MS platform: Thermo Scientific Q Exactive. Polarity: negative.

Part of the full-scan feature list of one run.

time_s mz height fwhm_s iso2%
76 147.946 1.6e5 12 -
76 312.908 1.1e5 15 -
76 78.919 1.1e5 16 -
76 222.990 9.7e4 17 -
76 330.919 8.3e4 17 38
76 149.944 7.5e4 10 -
76 209.934 6.8e4 51 -
76 206.942 6.8e4 24 -
76 105.046 5.9e4 96 -
76 299.971 4.7e4 15 -
77 114.975 8.6e4 4 -
77 239.059 5.8e4 31 -
78 119.035 6.9e4 8 -
80 124.984 2.5e5 3 -
80 356.171 1.7e5 30 -
80 339.927 1.6e5 3 -
80 183.037 1.1e5 3 -
80 357.938 7.2e4 3 -
80 159.886 6.0e4 3 -
80 417.904 4.8e4 4 -
80 303.997 4.5e4 6 -
80 130.931 4.4e4 8 -
80 132.868 4.8e5 6 -
80 103.015 2.0e5 3 -
80 85.004 1.4e5 3 -
80 194.855 1.3e5 3 -
80 196.853 8.3e4 3 -
80 224.803 8.2e4 5 -
80 155.874 4.5e4 3 -
81 167.836 4.0e5 6 -
81 134.865 2.1e5 7 -
81 171.831 1.5e5 4 -
81 136.863 1.2e5 6 -
81 173.829 5.1e4 5 -
82 111.020 3.0e5 22 -
82 135.045 1.3e5 99 -
82 171.102 1.2e5 30 -
82 109.040 8.8e4 35 -
82 164.071 8.1e4 19 -
82 151.040 7.8e4 28 -
82 136.040 7.6e4 30 -
82 114.019 7.5e4 27 -
82 137.035 7.0e4 22 -
82 150.002 6.8e4 34 -
82 128.035 6.5e4 28 -
82 110.036 6.0e4 32 -
82 123.056 5.7e4 25 -
82 171.020 5.1e4 25 -
82 125.035 4.8e4 29 -
82 129.055 3.3e5 32 -
82 143.071 1.4e5 27 8
82 167.065 1.4e5 19 -
82 157.087 1.4e5 23 -
82 105.038 1.3e5 20 -
82 169.087 1.1e5 23 -
82 92.034 9.0e4 15 -
82 156.990 8.1e4 65 -
82 74.024 7.6e4 26 -
82 102.056 7.5e4 41 -
82 227.087 6.3e4 19 -
82 100.004 5.8e4 21 -
82 125.097 5.6e4 20 -
83 119.035 7.3e4 6 -
84 131.071 6.2e4 24 -
84 329.152 6.1e4 37 -
84 72.009 5.1e4 31 -
84 112.040 5.7e4 27 -
84 121.072 5.5e4 24 -
84 127.040 5.4e4 21 -
84 185.118 5.3e4 31 -
87 250.981 1.1e5 43 -
87 236.953 7.0e4 81 -
87 146.024 2.1e5 79 -
87 72.993 5.0e4 38 -
88 114.976 6.5e4 5 -
89 120.987 4.7e4 15 -
89 205.867 5.9e4 47 -
90 119.035 6.3e4 9 -
92 203.869 6.3e4 48 -
93 286.912 7.7e4 41 -
93 232.924 7.1e4 41 -
93 210.931 2.5e5 41 -
97 119.035 5.1e4 9 -
99 254.882 5.2e4 45 -
99 114.897 6.9e4 6 -
103 313.931 6.8e4 45 -
103 173.957 4.7e4 24 -
104 114.976 6.8e4 3 -
104 114.897 5.7e4 5 -
105 119.035 4.4e4 9 -
106 114.897 6.9e4 19 -
107 173.957 5.3e4 9 -
107 252.884 4.7e4 51 -
109 114.897 5.7e4 7 -
114 666.059 8.4e4 9 -
115 736.137 4.6e4 9 -
116 196.994 2.1e5 78 -
116 173.957 5.1e4 3 -
117 298.943 1.5e5 9 -
119 489.277 1.0e5 10 -
